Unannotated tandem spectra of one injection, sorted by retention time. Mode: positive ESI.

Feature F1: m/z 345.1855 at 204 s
159.0887 / 100
201.1218 / 45
129.1004 / 32
258.1425 / 29
170.0565 / 29
86.0928 / 27
84.0771 / 21
132.0777 / 20
204.1120 / 18
130.0800 / 17
156.1034 / 15
130.0645 / 14
141.0986 / 14
257.1614 / 14
187.0837 / 13
298.1208 / 12
88.0352 / 11
142.0645 / 10

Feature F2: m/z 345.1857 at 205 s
159.0897 / 100
201.1229 / 83
86.0915 / 55
258.1446 / 50
170.0576 / 46
84.0761 / 35
130.0613 / 29
132.0784 / 28
141.0987 / 25
129.0979 / 24
187.0861 / 24
204.1119 / 24
156.1012 / 21
257.1668 / 17
160.0944 / 15
130.0847 / 15
147.1122 / 15
225.1019 / 15

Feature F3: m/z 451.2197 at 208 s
120.0770 / 100
159.0724 / 20
187.0699 / 15
141.0635 / 10
265.1525 / 10
102.0504 / 8
84.0397 / 7
121.0811 / 6
219.1483 / 6
118.0811 / 4
249.1217 / 4
231.1086 / 3
271.1062 / 3
103.0514 / 3
84.0780 / 3
124.0344 / 3
96.0404 / 3
110.0667 / 3

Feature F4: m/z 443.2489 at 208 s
213.0854 / 100
185.0906 / 82
201.1247 / 35
70.0596 / 29
86.0898 / 24
214.0909 / 10
231.1741 / 10
141.1003 / 8
229.1174 / 7
167.0790 / 6
443.2488 / 6
120.0766 / 6
186.0948 / 6
235.1115 / 5
211.0896 / 5

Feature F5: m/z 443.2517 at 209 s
213.0865 / 100
185.0891 / 37
201.1221 / 37
86.0930 / 27
70.0599 / 27
231.1674 / 8
120.0739 / 8
186.0972 / 7
379.2285 / 7
326.1638 / 6
159.0900 / 6
71.0632 / 6
169.0945 / 5
183.1071 / 5
87.0993 / 5

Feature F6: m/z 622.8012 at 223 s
233.0945 / 100
540.0074 / 98
261.0906 / 90
188.0740 / 90
104.0478 / 88
393.9713 / 63
477.9877 / 45
110.0678 / 33
455.1867 / 33
132.0985 / 32
251.1271 / 32
511.2445 / 30
102.0487 / 29
215.1397 / 29
457.9676 / 28

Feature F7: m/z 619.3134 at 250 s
200.1380 / 100
228.1337 / 33
86.0909 / 24
261.0912 / 22
233.0958 / 21
243.1309 / 18
540.0035 / 17
201.1439 / 16
104.0465 / 13
183.1093 / 12
359.1741 / 12
188.0701 / 10
229.1372 / 10
155.1153 / 10
70.0598 / 9
141.1023 / 8
244.1304 / 8
392.1840 / 8

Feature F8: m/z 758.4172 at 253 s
187.1066 / 100
70.0600 / 22
86.0920 / 19
288.1560 / 15
188.1099 / 12
201.0838 / 12
173.0899 / 9
529.2868 / 5
628.3745 / 5
215.1339 / 5
129.1011 / 5
72.0748 / 5
270.1115 / 5
357.1402 / 5
428.2512 / 4
470.2299 / 4
508.7761 / 4
300.1587 / 4

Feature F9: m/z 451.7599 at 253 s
173.1264 / 100
254.1607 / 40
86.0921 / 21
185.1010 / 21
237.1311 / 19
401.2342 / 17
70.0597 / 13
384.2094 / 11
195.1142 / 11
128.1031 / 10
302.1702 / 10
174.1314 / 9
373.2414 / 9
259.1532 / 8
212.1333 / 8
201.1208 / 8
374.2403 / 6
402.2314 / 6

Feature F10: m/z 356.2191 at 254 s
86.0916 / 100
197.1254 / 37
84.0397 / 20
132.0996 / 13
198.1314 / 10
129.0631 / 6
87.0944 / 5

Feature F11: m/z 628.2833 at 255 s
247.1100 / 100
120.0769 / 46
267.1476 / 20
157.0933 / 18
295.1451 / 17
334.1412 / 16
185.0916 / 15
70.0602 / 9
150.0562 / 7
268.1527 / 7
248.1082 / 6
121.0816 / 6
167.0805 / 4
249.1215 / 4
296.1493 / 4
335.1510 / 3
382.1704 / 3
316.1267 / 3

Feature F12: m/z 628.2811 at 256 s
247.1107 / 100
120.0768 / 48
267.1490 / 29
157.0932 / 19
334.1458 / 17
185.0916 / 16
70.0606 / 13
295.1473 / 11
248.1140 / 9
268.1542 / 8
335.1448 / 7
296.1468 / 6
382.1773 / 5
150.0520 / 5
129.1007 / 4
235.1075 / 4
364.1600 / 4
104.0447 / 4

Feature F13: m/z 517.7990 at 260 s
120.0776 / 100
173.1260 / 88
201.0865 / 48
129.0993 / 43
102.0516 / 41
84.0756 / 34
84.0396 / 31
201.1228 / 30
86.0917 / 25
90.0489 / 17
155.0782 / 14
174.1299 / 14
121.0818 / 13
499.3242 / 12
228.1721 / 12
177.1022 / 12
210.1247 / 10
370.2461 / 9

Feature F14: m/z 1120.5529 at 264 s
628.3298 / 100
497.2359 / 32
629.3412 / 23
398.1720 / 20
380.1487 / 18
251.1024 / 16
890.3879 / 16
741.4180 / 15
1120.5435 / 14
989.4535 / 13
493.2296 / 11
742.4238 / 9
611.3077 / 9
399.1638 / 8
469.2432 / 8
223.1062 / 7
381.1483 / 7
990.4507 / 7

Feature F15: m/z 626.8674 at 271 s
215.1380 / 100
70.0577 / 16
86.0930 / 13
216.1430 / 9
358.1592 / 8
243.1380 / 6
540.3605 / 6
219.9491 / 6
154.1556 / 6
87.0946 / 5
253.1660 / 5
169.1377 / 4
368.1934 / 4
449.2551 / 4
129.0991 / 4
383.2080 / 4
449.7552 / 4
102.0504 / 4

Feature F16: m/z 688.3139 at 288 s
159.0901 / 100
240.0977 / 44
301.1557 / 28
104.0486 / 24
290.1280 / 13
302.1577 / 12
318.1801 / 10
129.0622 / 10
318.1302 / 10
195.0770 / 8
557.2267 / 8
132.0775 / 8
273.1555 / 7
160.0922 / 7
86.0903 / 6
291.1369 / 6
84.0415 / 6
372.1428 / 5

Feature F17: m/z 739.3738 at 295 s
136.0730 / 100
281.1504 / 33
217.0797 / 33
245.0781 / 20
70.0589 / 18
181.0591 / 16
313.1537 / 14
137.0776 / 13
226.1178 / 12
410.2045 / 11
282.1520 / 10
115.0832 / 10
198.1212 / 9
118.0830 / 8
323.1698 / 7
235.1417 / 7
285.1540 / 6
86.0929 / 6

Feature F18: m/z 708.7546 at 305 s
86.0913 / 100
129.0991 / 88
229.1180 / 38
186.1223 / 29
342.2039 / 26
228.1337 / 26
201.1208 / 21
299.2106 / 17
341.2155 / 17
285.1988 / 15
404.2471 / 14
684.3282 / 13
313.2241 / 13
202.0817 / 11
285.1583 / 11
553.2342 / 11
84.0767 / 11
219.1317 / 11

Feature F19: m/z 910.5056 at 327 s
229.1544 / 100
373.1519 / 72
486.2357 / 49
169.1313 / 47
458.2393 / 43
316.1292 / 21
86.0916 / 19
374.1545 / 14
425.2792 / 13
70.0593 / 13
583.2903 / 10
487.2398 / 9
345.1541 / 9
459.2416 / 9
170.1341 / 8
682.3515 / 8
197.1275 / 7
426.2765 / 6

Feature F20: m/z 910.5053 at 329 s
229.1539 / 100
486.2352 / 56
373.1501 / 53
169.1320 / 48
458.2438 / 32
316.1310 / 22
425.2787 / 20
374.1541 / 16
86.0916 / 15
197.1276 / 15
487.2398 / 14
70.0592 / 11
583.2893 / 11
459.2459 / 10
230.1599 / 9
345.1542 / 6
584.2934 / 5
682.3541 / 5

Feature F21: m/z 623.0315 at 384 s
540.0081 / 100
623.0325 / 83
477.9844 / 51
365.1507 / 46
99.9858 / 38

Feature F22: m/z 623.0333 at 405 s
623.0273 / 100
137.0583 / 80
477.9838 / 65
540.0079 / 64
209.0797 / 37
558.0191 / 37

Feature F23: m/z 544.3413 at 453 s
184.0717 / 100
104.1028 / 37
86.0917 / 12
544.3454 / 8
123.0389 / 7
124.9941 / 6
483.2485 / 5
185.0788 / 5
258.1103 / 3
166.0598 / 2
484.2497 / 2
526.3497 / 2
283.1120 / 2
123.0778 / 2
107.0807 / 2
121.0984 / 2
239.0918 / 2
296.1118 / 2

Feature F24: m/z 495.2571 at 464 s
184.0717 / 100
104.1029 / 31
124.9967 / 7
313.2762 / 7
86.0916 / 6
185.0754 / 6
258.1054 / 5
478.3202 / 5
166.0621 / 3
139.0708 / 2
123.0443 / 2
314.2754 / 2
181.0835 / 2
251.1329 / 2
307.1506 / 2

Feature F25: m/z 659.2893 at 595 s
659.2888 / 100
123.0390 / 7
341.1607 / 5
253.1056 / 5
211.0933 / 5
123.0767 / 5
193.0795 / 5
210.0761 / 5
313.1644 / 5
209.0712 / 4
267.1192 / 4
323.1526 / 4
219.1338 / 4
137.0550 / 4
237.1111 / 4
583.2595 / 4

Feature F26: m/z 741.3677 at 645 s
184.0725 / 100
123.0377 / 28
137.0555 / 24
385.1922 / 14
181.0839 / 13
209.0738 / 11
121.0594 / 11
164.0717 / 10
195.0974 / 9
361.2738 / 9
237.1078 / 8
251.1284 / 8
311.1474 / 7
136.0495 / 7
223.0902 / 7
177.0847 / 7
193.0824 / 7
267.1223 / 6

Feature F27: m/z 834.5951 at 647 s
184.0715 / 100
264.2711 / 20
236.2349 / 18
193.0827 / 10
123.0388 / 10
492.4726 / 8
255.1201 / 7
185.0735 / 6
209.0783 / 6
387.1980 / 5
353.1587 / 5
146.9814 / 5
195.0965 / 5
197.0802 / 4
137.0558 / 4
181.0858 / 4
223.1312 / 4
369.1868 / 4

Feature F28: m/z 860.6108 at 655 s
262.2525 / 100
184.0704 / 57
518.4910 / 34
123.0386 / 25
519.4971 / 18
263.2542 / 14
181.0817 / 14
280.2660 / 11
255.1244 / 10
223.0929 / 9
221.1148 / 8
250.2541 / 8
264.2668 / 7
195.0985 / 7
379.1919 / 7
443.2261 / 7
267.1200 / 7
295.1502 / 6

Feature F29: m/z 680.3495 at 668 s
643.2951 / 100
509.1874 / 22
644.2980 / 19
279.1131 / 14
453.1272 / 10
184.0730 / 9
223.0485 / 8
510.1929 / 6
335.1792 / 5
565.2460 / 5
215.1433 / 5
280.1189 / 5
621.3151 / 5
271.2073 / 4
185.0742 / 3
297.1244 / 3
397.0630 / 3
293.1344 / 3

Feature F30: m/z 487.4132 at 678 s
487.4125 / 100
181.0826 / 14
485.3983 / 12
123.0387 / 9
183.0606 / 8
223.0930 / 5
209.0795 / 4
179.0661 / 4
137.0552 / 3
139.0708 / 3
197.0741 / 3
113.0569 / 3
95.0455 / 3
221.1145 / 3
295.1500 / 3
137.0926 / 3

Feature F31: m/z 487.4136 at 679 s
487.4126 / 100
123.0369 / 12
485.3976 / 12
137.0552 / 7
181.0826 / 6
121.0584 / 5
209.0798 / 5
139.0728 / 4
239.0911 / 3
253.1470 / 3
255.1193 / 3
253.1080 / 3
137.0936 / 3
149.0973 / 3
269.1335 / 3
485.3386 / 3
197.0750 / 3
113.0562 / 3

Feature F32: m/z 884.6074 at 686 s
884.6076 / 100
184.0730 / 3
123.0376 / 2
722.5559 / 2
253.1073 / 1
255.1187 / 1
209.0750 / 1
195.0989 / 1
235.1344 / 1
181.0804 / 1
137.0544 / 1
455.2315 / 1
237.1091 / 1
179.1051 / 1
185.0779 / 1
124.0442 / 1
235.0543 / 1
191.1029 / 1

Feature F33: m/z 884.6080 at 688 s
884.6077 / 100
123.0400 / 4
184.0725 / 3
179.0700 / 2
255.1185 / 2
722.5419 / 1
239.0897 / 1
237.1105 / 1
137.0540 / 1
205.0802 / 1
267.1216 / 1
253.1090 / 1
181.0842 / 1
281.1346 / 1
347.0978 / 1
397.1815 / 1
193.0768 / 1
235.1334 / 1

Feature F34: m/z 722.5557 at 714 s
722.5530 / 100
184.0721 / 48
123.0388 / 36
137.0539 / 25
361.2703 / 23
255.1153 / 20
197.0775 / 19
381.1910 / 18
181.0803 / 17
237.1100 / 17
209.0793 / 15
179.0668 / 15
193.0853 / 12
177.0903 / 12
295.1552 / 12
195.0985 / 11
251.1273 / 11
266.2877 / 11

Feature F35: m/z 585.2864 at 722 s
123.0379 / 100
329.1588 / 63
209.0768 / 56
137.0524 / 53
181.0819 / 52
279.1185 / 47
223.0944 / 43
237.1085 / 40
197.0768 / 37
193.0812 / 36
281.1336 / 36
313.1612 / 33
195.0940 / 32
251.1230 / 32
529.4581 / 26
225.0736 / 25
325.1627 / 24
297.1263 / 24

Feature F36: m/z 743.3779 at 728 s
184.0711 / 100
123.0404 / 41
137.0549 / 26
255.1212 / 23
237.1096 / 21
181.0823 / 20
425.2168 / 18
209.0762 / 17
385.1786 / 15
329.1599 / 15
223.1027 / 14
197.0773 / 14
183.0610 / 13
251.1221 / 13
253.1056 / 13
311.1502 / 13
195.0950 / 12
381.1950 / 11

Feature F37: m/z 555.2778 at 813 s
123.0386 / 100
181.0825 / 85
195.0969 / 83
237.1107 / 74
137.0533 / 74
193.0833 / 57
311.1476 / 52
295.1512 / 46
179.0631 / 37
207.0985 / 36
235.1261 / 35
121.0598 / 34
183.0637 / 34
251.1258 / 34
255.1172 / 34
209.0751 / 33
253.1400 / 33
552.6376 / 28

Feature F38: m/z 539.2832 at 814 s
282.2786 / 100
283.2826 / 20
123.0384 / 11
281.2960 / 10
299.3062 / 9
181.0834 / 5
237.1089 / 4
279.1237 / 4
137.0555 / 4
121.0583 / 3
293.1360 / 3
295.1575 / 3
195.1001 / 3
197.0783 / 3
163.0719 / 3
293.1752 / 3
253.1427 / 2
221.1110 / 2

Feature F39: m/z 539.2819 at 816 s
282.2802 / 100
283.2830 / 19
299.3053 / 15
281.2938 / 13
123.0382 / 13
181.0803 / 7
295.1464 / 6
237.1112 / 5
209.0776 / 5
195.0965 / 5
539.2829 / 4
137.0566 / 4
277.1409 / 4
249.1116 / 4
193.0885 / 4
233.1136 / 4
293.1350 / 3
284.2852 / 3

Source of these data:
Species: Homo sapiens
Instrument: maXis
Study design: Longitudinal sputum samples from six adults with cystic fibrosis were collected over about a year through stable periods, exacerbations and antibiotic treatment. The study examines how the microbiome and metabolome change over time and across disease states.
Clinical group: cystic fibrosis
Material: sputum
Extract: ethyl acetate and methanol
Method: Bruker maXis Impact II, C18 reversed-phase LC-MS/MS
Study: Longitudinal CF Sputum Samples
Keywords: Cystic Fibrosis
